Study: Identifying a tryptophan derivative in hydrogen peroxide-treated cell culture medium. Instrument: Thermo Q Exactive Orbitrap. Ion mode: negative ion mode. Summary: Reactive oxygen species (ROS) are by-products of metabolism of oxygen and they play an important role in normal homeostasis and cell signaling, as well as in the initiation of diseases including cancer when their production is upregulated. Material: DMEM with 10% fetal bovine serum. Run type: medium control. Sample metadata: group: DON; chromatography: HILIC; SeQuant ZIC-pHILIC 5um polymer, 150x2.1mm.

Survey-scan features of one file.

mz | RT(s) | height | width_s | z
558.344 | 1473 | 1.7e5 | 19 | -
68.601 | 1473 | 1.7e5 | 27 | -
421.880 | 1473 | 1.6e5 | 31 | -
970.685 | 1473 | 1.6e5 | 36 | -
767.750 | 1473 | 1.6e5 | 17 | -
461.771 | 1473 | 1.5e5 | 31 | -
708.805 | 1473 | 1.5e5 | 19 | -
682.126 | 1473 | 1.4e5 | 21 | -
773.434 | 1473 | 1.4e5 | 12 | -
362.892 | 1473 | 1.4e5 | 25 | -
208.954 | 1473 | 1.4e5 | 42 | -
716.132 | 1473 | 1.4e5 | 27 | -
364.880 | 1473 | 1.2e5 | 35 | -
701.477 | 1473 | 1.2e5 | 28 | -
112.022 | 1473 | 1.2e5 | 37 | -
71.541 | 1473 | 1.2e5 | 24 | -
722.145 | 1473 | 1.2e5 | 31 | -
664.309 | 1473 | 1.0e5 | 37 | -
948.730 | 1473 | 9.9e4 | 19 | -
711.435 | 1473 | 9.8e4 | 20 | -
644.299 | 1473 | 9.6e4 | 10 | -
80.024 | 1473 | 7.9e4 | 26 | -
826.792 | 1473 | 7.0e4 | 14 | -
87.703 | 1473 | 6.5e4 | 8 | -
855.728 | 1475 | 2.4e5 | 29 | -
348.003 | 1475 | 2.3e5 | 32 | -
368.397 | 1475 | 2.2e5 | 31 | -
685.790 | 1475 | 2.2e5 | 19 | -
811.764 | 1475 | 2.2e5 | 23 | -
895.372 | 1475 | 2.1e5 | 22 | -
485.352 | 1475 | 2.1e5 | 31 | -
825.229 | 1475 | 2.0e5 | 24 | -
123.017 | 1475 | 1.9e5 | 31 | -
602.308 | 1475 | 1.9e5 | 23 | -
725.808 | 1475 | 1.8e5 | 30 | -
274.926 | 1475 | 1.8e5 | 36 | -
703.826 | 1475 | 1.8e5 | 31 | -
547.354 | 1475 | 1.8e5 | 17 | -
82.974 | 1475 | 1.7e5 | 42 | -
792.244 | 1475 | 1.6e5 | 25 | -
368.009 | 1475 | 1.6e5 | 30 | -
81.990 | 1475 | 1.6e5 | 23 | -
756.810 | 1475 | 1.5e5 | 31 | -
689.454 | 1475 | 1.5e5 | 10 | -
311.897 | 1475 | 1.5e5 | 27 | -
845.226 | 1475 | 1.4e5 | 29 | -
355.920 | 1475 | 1.4e5 | 12 | -
91.416 | 1475 | 1.4e5 | 23 | -
179.986 | 1475 | 1.4e5 | 21 | -
882.783 | 1475 | 1.3e5 | 29 | -
69.786 | 1475 | 1.3e5 | 10 | -
752.770 | 1475 | 1.2e5 | 20 | -
93.243 | 1475 | 1.2e5 | 26 | -
384.876 | 1475 | 1.2e5 | 33 | -
739.431 | 1475 | 1.1e5 | 17 | 3
692.783 | 1475 | 1.1e5 | 23 | -
825.063 | 1475 | 1.1e5 | 17 | -
373.885 | 1475 | 1.0e5 | 42 | -
638.163 | 1475 | 9.9e4 | 17 | -
186.999 | 1475 | 9.9e4 | 39 | -
95.962 | 1475 | 9.8e4 | 23 | -
668.786 | 1475 | 9.3e4 | 12 | -
185.012 | 1475 | 9.3e4 | 46 | -
831.773 | 1475 | 8.7e4 | 19 | -
272.840 | 1475 | 7.6e4 | 42 | -
452.853 | 1475 | 7.6e4 | 14 | -
78.293 | 1475 | 7.4e4 | 29 | -
79.998 | 1475 | 7.3e4 | 31 | -
133.274 | 1475 | 7.1e4 | 19 | -
290.932 | 1475 | 6.8e4 | 30 | -
502.888 | 1475 | 6.8e4 | 23 | -
724.775 | 1477 | 2.4e5 | 12 | -
182.999 | 1477 | 2.3e5 | 21 | -
326.406 | 1477 | 2.3e5 | 14 | -
727.781 | 1477 | 2.2e5 | 29 | -
789.782 | 1477 | 2.1e5 | 31 | -
864.745 | 1477 | 1.9e5 | 21 | -
463.371 | 1477 | 1.9e5 | 27 | -
906.739 | 1477 | 1.9e5 | 23 | -
185.975 | 1477 | 1.7e5 | 39 | -
600.337 | 1477 | 1.7e5 | 17 | -
85.453 | 1477 | 1.7e5 | 29 | -
684.109 | 1477 | 1.6e5 | 24 | -
692.836 | 1477 | 1.6e5 | 29 | -
369.386 | 1477 | 1.3e5 | 40 | -
279.343 | 1477 | 1.2e5 | 38 | -
78.487 | 1477 | 1.2e5 | 15 | -
186.997 | 1477 | 1.2e5 | 33 | -
288.964 | 1477 | 1.2e5 | 17 | -
789.741 | 1477 | 1.2e5 | 22 | -
402.884 | 1477 | 1.1e5 | 27 | -
81.014 | 1477 | 1.1e5 | 35 | -
928.721 | 1477 | 1.1e5 | 17 | -
133.886 | 1477 | 1.1e5 | 32 | -
222.927 | 1477 | 1.0e5 | 14 | -
79.939 | 1477 | 9.2e4 | 27 | -
809.792 | 1477 | 9.1e4 | 14 | -
187.955 | 1477 | 8.8e4 | 17 | -
547.328 | 1477 | 8.8e4 | 12 | -
206.895 | 1477 | 7.8e4 | 22 | -
385.866 | 1477 | 7.7e4 | 10 | -
85.325 | 1477 | 7.3e4 | 29 | -
207.003 | 1477 | 6.9e4 | 44 | -
230.947 | 1477 | 6.7e4 | 25 | -
203.791 | 1477 | 6.2e4 | 25 | -
69.836 | 1477 | 6.2e4 | 40 | -
866.719 | 1479 | 2.2e5 | 29 | -
347.768 | 1479 | 2.2e5 | 29 | -
655.291 | 1479 | 2.2e5 | 22 | -
144.943 | 1479 | 2.1e5 | 38 | -
714.817 | 1479 | 2.1e5 | 23 | -
417.895 | 1479 | 2.0e5 | 12 | -
798.801 | 1479 | 1.9e5 | 32 | -
878.211 | 1479 | 1.8e5 | 25 | -
303.909 | 1479 | 1.8e5 | 21 | -
730.789 | 1479 | 1.8e5 | 19 | -
452.380 | 1479 | 1.7e5 | 37 | 2
622.318 | 1479 | 1.7e5 | 25 | -
248.971 | 1479 | 1.6e5 | 23 | -
983.674 | 1479 | 1.6e5 | 29 | -
905.057 | 1479 | 1.5e5 | 29 | -
695.310 | 1479 | 1.4e5 | 17 | -
628.517 | 1479 | 1.4e5 | 39 | -
745.817 | 1479 | 1.3e5 | 34 | -
242.945 | 1479 | 1.3e5 | 27 | -
268.844 | 1479 | 1.2e5 | 37 | -
200.944 | 1479 | 1.2e5 | 21 | -
100.563 | 1479 | 1.1e5 | 31 | -
226.267 | 1479 | 1.1e5 | 27 | -
434.856 | 1479 | 1.0e5 | 35 | -
817.401 | 1479 | 9.9e4 | 10 | -
68.959 | 1479 | 9.2e4 | 38 | -
88.386 | 1479 | 9.2e4 | 36 | -
365.869 | 1479 | 8.8e4 | 22 | -
591.818 | 1479 | 8.8e4 | 30 | -
82.094 | 1479 | 8.3e4 | 30 | -
790.283 | 1479 | 6.9e4 | 21 | -
950.689 | 1481 | 2.5e5 | 17 | -
822.756 | 1481 | 2.4e5 | 25 | -
661.835 | 1481 | 2.4e5 | 27 | -
150.961 | 1481 | 2.2e5 | 20 | -
577.852 | 1481 | 2.1e5 | 27 | -
186.972 | 1481 | 2.1e5 | 48 | -
619.843 | 1481 | 2.0e5 | 31 | -
558.845 | 1481 | 1.9e5 | 21 | -
723.459 | 1481 | 1.9e5 | 25 | -
569.335 | 1481 | 1.9e5 | 27 | 2
241.921 | 1481 | 1.7e5 | 37 | -
367.754 | 1481 | 1.6e5 | 36 | -
820.783 | 1481 | 1.6e5 | 19 | -
611.326 | 1481 | 1.5e5 | 29 | 2
538.335 | 1481 | 1.5e5 | 27 | 2
358.908 | 1481 | 1.5e5 | 29 | -
168.972 | 1481 | 1.4e5 | 37 | -
642.327 | 1481 | 1.3e5 | 31 | -
589.344 | 1481 | 1.2e5 | 14 | -
851.783 | 1481 | 1.0e5 | 26 | -
536.362 | 1481 | 1.0e5 | 12 | -
705.773 | 1481 | 9.9e4 | 23 | -
269.005 | 1481 | 9.0e4 | 21 | -
507.334 | 1481 | 8.9e4 | 23 | -
157.132 | 1481 | 8.8e4 | 35 | -
482.878 | 1483 | 2.2e5 | 29 | -
145.006 | 1483 | 2.1e5 | 33 | -
864.720 | 1483 | 2.1e5 | 34 | -
410.388 | 1483 | 1.7e5 | 35 | 2
695.465 | 1483 | 1.4e5 | 21 | -
746.757 | 1483 | 1.3e5 | 10 | -
368.897 | 1483 | 1.3e5 | 15 | -
792.744 | 1483 | 1.2e5 | 21 | -
580.327 | 1483 | 1.2e5 | 31 | 2
875.737 | 1483 | 9.9e4 | 28 | -
468.856 | 1483 | 7.1e4 | 24 | -
143.006 | 1483 | 6.5e4 | 20 | -
931.695 | 1485 | 2.1e5 | 29 | 1
853.755 | 1485 | 1.9e5 | 26 | -
114.935 | 1485 | 1.5e5 | 146 | -
586.819 | 1485 | 9.8e4 | 13 | -
100.929 | 1485 | 7.7e4 | 13 | -
67.604 | 1485 | 6.1e4 | 20 | -
335.010 | 1487 | 2.4e5 | 14 | -
122.991 | 1487 | 2.2e5 | 37 | -
166.996 | 1487 | 1.7e5 | 25 | -
548.830 | 1487 | 1.6e5 | 14 | -
348.006 | 1487 | 1.6e5 | 22 | -
311.891 | 1487 | 1.3e5 | 53 | -
719.098 | 1487 | 1.0e5 | 12 | -
133.887 | 1487 | 6.6e4 | 15 | -
115.444 | 1487 | 6.5e4 | 15 | -
91.039 | 1490 | 1.4e5 | 19 | -
303.903 | 1490 | 1.2e5 | 49 | -
109.040 | 1490 | 9.0e4 | 22 | -
347.769 | 1491 | 1.3e5 | 11 | -
226.270 | 1491 | 6.9e4 | 9 | -
122.942 | 1493 | 2.2e5 | 45 | -
166.917 | 1493 | 2.0e5 | 42 | -
450.842 | 1493 | 1.6e5 | 10 | -
162.846 | 1493 | 6.0e4 | 12 | -
356.885 | 1495 | 1.3e5 | 16 | -
250.920 | 1495 | 1.0e5 | 21 | -
409.867 | 1495 | 8.8e4 | 12 | -
417.856 | 1495 | 8.7e4 | 12 | -
366.884 | 1495 | 8.3e4 | 13 | -
359.895 | 1495 | 6.3e4 | 9 | -
355.873 | 1495 | 5.2e4 | 12 | -
229.057 | 1495 | 4.8e4 | 8 | -
266.929 | 1496 | 1.5e5 | 27 | -
364.873 | 1496 | 1.3e5 | 20 | -
346.888 | 1496 | 1.3e5 | 11 | -
397.860 | 1496 | 1.2e5 | 15 | -
238.913 | 1496 | 8.8e4 | 21 | -
101.060 | 1496 | 7.0e4 | 9 | -
452.853 | 1496 | 6.7e4 | 14 | -
158.943 | 1496 | 4.6e4 | 20 | -
418.866 | 1496 | 4.2e4 | 15 | -
178.962 | 1496 | 4.1e4 | 10 | -
141.007 | 1496 | 4.0e4 | 9 | -
292.908 | 1497 | 8.0e4 | 17 | -
336.889 | 1497 | 7.5e4 | 10 | -
419.867 | 1497 | 7.1e4 | 9 | -
91.039 | 1498 | 1.4e5 | 5 | -
185.013 | 1498 | 7.2e4 | 14 | -
318.922 | 1498 | 6.4e4 | 15 | -
306.922 | 1498 | 5.4e4 | 15 | -
94.996 | 1498 | 4.6e4 | 9 | -
80.069 | 1498 | 3.6e4 | 10 | -
142.981 | 1498 | 3.6e4 | 12 | -
278.930 | 1499 | 4.9e4 | 15 | -
224.915 | 1499 | 4.5e4 | 12 | -
251.943 | 1499 | 3.2e4 | 10 | -
252.950 | 1499 | 3.1e4 | 12 | -
262.907 | 1501 | 1.7e5 | 21 | -
122.942 | 1501 | 1.5e5 | 12 | -
158.934 | 1501 | 1.4e5 | 30 | -
332.901 | 1501 | 1.1e5 | 17 | -
264.899 | 1501 | 9.4e4 | 27 | -
334.787 | 1501 | 8.2e4 | 7 | -
184.922 | 1501 | 7.1e4 | 15 | -
273.910 | 1501 | 6.9e4 | 7 | -
384.895 | 1501 | 6.5e4 | 9 | -
258.909 | 1501 | 6.5e4 | 7 | -
79.998 | 1501 | 3.5e4 | 15 | -
140.947 | 1501 | 3.4e4 | 10 | -
288.887 | 1501 | 2.8e4 | 12 | -
283.264 | 1501 | 2.7e4 | 12 | -
90.970 | 1502 | 2.3e5 | 9 | -
146.985 | 1502 | 1.2e5 | 17 | -
328.879 | 1502 | 1.2e5 | 21 | -
93.018 | 1502 | 9.2e4 | 69 | -
434.844 | 1502 | 5.0e4 | 18 | -
495.841 | 1502 | 4.2e4 | 10 | -
122.992 | 1503 | 1.2e5 | 5 | -
212.958 | 1503 | 9.9e4 | 16 | -
224.906 | 1503 | 8.9e4 | 36 | -
394.851 | 1503 | 8.2e4 | 7 | -
141.008 | 1503 | 2.9e4 | 5 | -
386.882 | 1503 | 2.8e4 | 7 | -
200.957 | 1504 | 1.9e5 | 25 | -
180.957 | 1504 | 1.6e5 | 22 | -
246.930 | 1504 | 9.5e4 | 31 | -
83.024 | 1504 | 6.5e4 | 100 | -
107.035 | 1504 | 3.7e4 | 15 | -
239.929 | 1504 | 2.6e4 | 9 | -
222.914 | 1507 | 1.9e5 | 26 | -
93.018 | 1507 | 7.4e4 | 5 | -
160.964 | 1507 | 6.1e4 | 22 | -
101.060 | 1507 | 5.5e4 | 10 | -
118.941 | 1508 | 1.7e5 | 30 | -
140.965 | 1508 | 1.2e5 | 27 | 1
134.985 | 1509 | 9.4e4 | 26 | -
94.963 | 1509 | 4.7e4 | 4 | -
194.868 | 1509 | 2.4e4 | 41 | -
154.946 | 1512 | 3.2e4 | 25 | -
178.975 | 1513 | 5.2e4 | 25 | -
94.963 | 1513 | 4.6e4 | 14 | -
101.980 | 1515 | 6.3e4 | 40 | -
194.952 | 1515 | 5.0e4 | 23 | -
116.928 | 1516 | 3.8e4 | 18 | -
93.018 | 1517 | 6.7e4 | 14 | -
146.965 | 1519 | 1.4e5 | 16 | -
355.873 | 1519 | 5.6e4 | 10 | -
408.855 | 1519 | 4.7e4 | 10 | -
375.870 | 1519 | 3.3e4 | 11 | -
172.957 | 1520 | 2.2e5 | 33 | -
416.842 | 1520 | 9.2e4 | 8 | -
456.835 | 1520 | 2.9e4 | 10 | -
244.906 | 1521 | 2.4e5 | 13 | -
310.878 | 1521 | 1.3e5 | 10 | -
350.870 | 1521 | 9.4e4 | 10 | -
194.952 | 1521 | 3.9e4 | 9 | -
363.860 | 1521 | 2.5e4 | 7 | -
432.816 | 1523 | 5.6e4 | 9 | -
288.896 | 1523 | 3.4e4 | 10 | -
178.933 | 1524 | 2.1e5 | 17 | -
326.852 | 1524 | 9.6e4 | 10 | -
118.008 | 1524 | 6.3e4 | 67 | -
366.844 | 1524 | 5.8e4 | 9 | -
448.790 | 1524 | 4.3e4 | 7 | -
94.997 | 1524 | 4.2e4 | 26 | -
100.966 | 1524 | 3.3e4 | 13 | -
304.870 | 1526 | 5.2e4 | 17 | -
382.818 | 1526 | 4.0e4 | 10 | -
260.880 | 1527 | 2.0e5 | 21 | -
464.764 | 1527 | 3.0e4 | 10 | -
100.966 | 1527 | 2.4e4 | 13 | -
184.929 | 1530 | 5.8e4 | 34 | -
404.826 | 1530 | 2.7e4 | 25 | -
116.981 | 1531 | 1.0e5 | 7 | -
342.826 | 1531 | 7.8e4 | 25 | -
93.018 | 1531 | 6.9e4 | 13 | -
140.939 | 1531 | 5.3e4 | 32 | -
398.792 | 1531 | 2.9e4 | 18 | -
480.738 | 1531 | 2.5e4 | 17 | -
216.931 | 1531 | 2.4e4 | 44 | -
160.986 | 1535 | 3.7e4 | 15 | -
91.006 | 1535 | 2.7e4 | 36 | -
91.039 | 1536 | 1.8e5 | 53 | -
200.941 | 1536 | 1.7e5 | 30 | -
194.907 | 1536 | 1.1e5 | 25 | -
282.888 | 1536 | 1.0e5 | 26 | -
156.951 | 1536 | 6.5e4 | 28 | -
212.905 | 1536 | 2.4e4 | 24 | -
222.885 | 1537 | 2.2e5 | 25 | -
84.008 | 1537 | 1.2e5 | 33 | -
262.904 | 1537 | 6.8e4 | 21 | -
119.001 | 1537 | 6.2e4 | 16 | -
336.809 | 1537 | 3.6e4 | 25 | -
177.931 | 1539 | 1.5e5 | 19 | -
116.935 | 1539 | 1.4e5 | 25 | -
134.915 | 1539 | 1.4e5 | 33 | -
160.911 | 1539 | 5.8e4 | 25 | -
240.857 | 1539 | 5.3e4 | 19 | -
115.975 | 1539 | 4.5e4 | 21 | -
139.944 | 1539 | 3.8e4 | 23 | -
236.794 | 1539 | 2.9e4 | 14 | -
360.798 | 1540 | 4.9e4 | 23 | -
117.954 | 1540 | 4.7e4 | 39 | -
430.740 | 1540 | 3.8e4 | 16 | -
536.732 | 1540 | 3.6e4 | 18 | -
183.965 | 1540 | 3.4e4 | 33 | -
458.756 | 1540 | 3.2e4 | 23 | -
159.964 | 1540 | 2.5e4 | 22 | -
512.686 | 1540 | 2.5e4 | 16 | -
294.852 | 1540 | 2.5e4 | 23 | -
436.774 | 1541 | 1.8e5 | 16 | 1
358.800 | 1541 | 1.7e5 | 23 | -
374.774 | 1541 | 1.5e5 | 18 | -
398.818 | 1541 | 1.3e5 | 16 | -
216.915 | 1541 | 1.3e5 | 15 | -
254.863 | 1541 | 1.1e5 | 25 | -
420.800 | 1541 | 8.5e4 | 23 | -
376.772 | 1541 | 5.6e4 | 18 | -
238.885 | 1541 | 5.1e4 | 25 | -
100.964 | 1541 | 4.4e4 | 27 | -
382.844 | 1541 | 4.4e4 | 23 | -
414.766 | 1541 | 4.3e4 | 23 | -
400.816 | 1541 | 4.2e4 | 16 | -
360.862 | 1541 | 4.1e4 | 16 | -
254.871 | 1541 | 4.1e4 | 16 | -
474.731 | 1541 | 3.9e4 | 15 | -
221.890 | 1541 | 3.6e4 | 26 | -
496.712 | 1541 | 3.4e4 | 27 | -
520.757 | 1541 | 2.9e4 | 26 | -
498.775 | 1541 | 2.9e4 | 16 | -
422.798 | 1541 | 2.5e4 | 23 | -
179.929 | 1541 | 2.5e4 | 19 | -
74.967 | 1543 | 1.2e5 | 23 | -
194.949 | 1543 | 7.0e4 | 33 | -
93.018 | 1543 | 6.6e4 | 17 | -
210.881 | 1543 | 5.5e4 | 19 | -
232.905 | 1543 | 5.2e4 | 25 | -
190.882 | 1543 | 4.9e4 | 27 | -
98.966 | 1543 | 3.9e4 | 22 | -
244.931 | 1543 | 2.9e4 | 39 | -
340.830 | 1543 | 2.4e4 | 16 | -
150.959 | 1544 | 4.3e4 | 31 | -
96.001 | 1544 | 3.0e4 | 18 | -
140.004 | 1544 | 2.7e4 | 18 | -
236.926 | 1544 | 2.5e4 | 16 | -
116.936 | 1545 | 8.8e4 | 27 | -
202.917 | 1545 | 4.8e4 | 33 | -
96.002 | 1545 | 3.7e4 | 16 | -
140.005 | 1545 | 3.6e4 | 16 | -
160.912 | 1545 | 3.6e4 | 26 | -
236.927 | 1545 | 3.5e4 | 16 | -
91.037 | 1545 | 3.1e4 | 34 | -
158.936 | 1545 | 2.8e4 | 30 | -
150.946 | 1545 | 2.6e4 | 30 | -
198.956 | 1545 | 2.5e4 | 16 | -
156.939 | 1549 | 1.5e5 | 36 | -
210.926 | 1549 | 4.5e4 | 41 | -
116.982 | 1553 | 9.9e4 | 10 | -
94.963 | 1553 | 4.1e4 | 8 | -
96.984 | 1553 | 2.8e4 | 27 | -
84.008 | 1555 | 1.0e5 | 78 | -
94.996 | 1555 | 4.6e4 | 37 | -
93.018 | 1556 | 6.3e4 | 8 | -
116.981 | 1561 | 4.2e4 | 8 | -
98.966 | 1566 | 3.4e4 | 8 | -
326.852 | 1567 | 4.6e4 | 19 | -
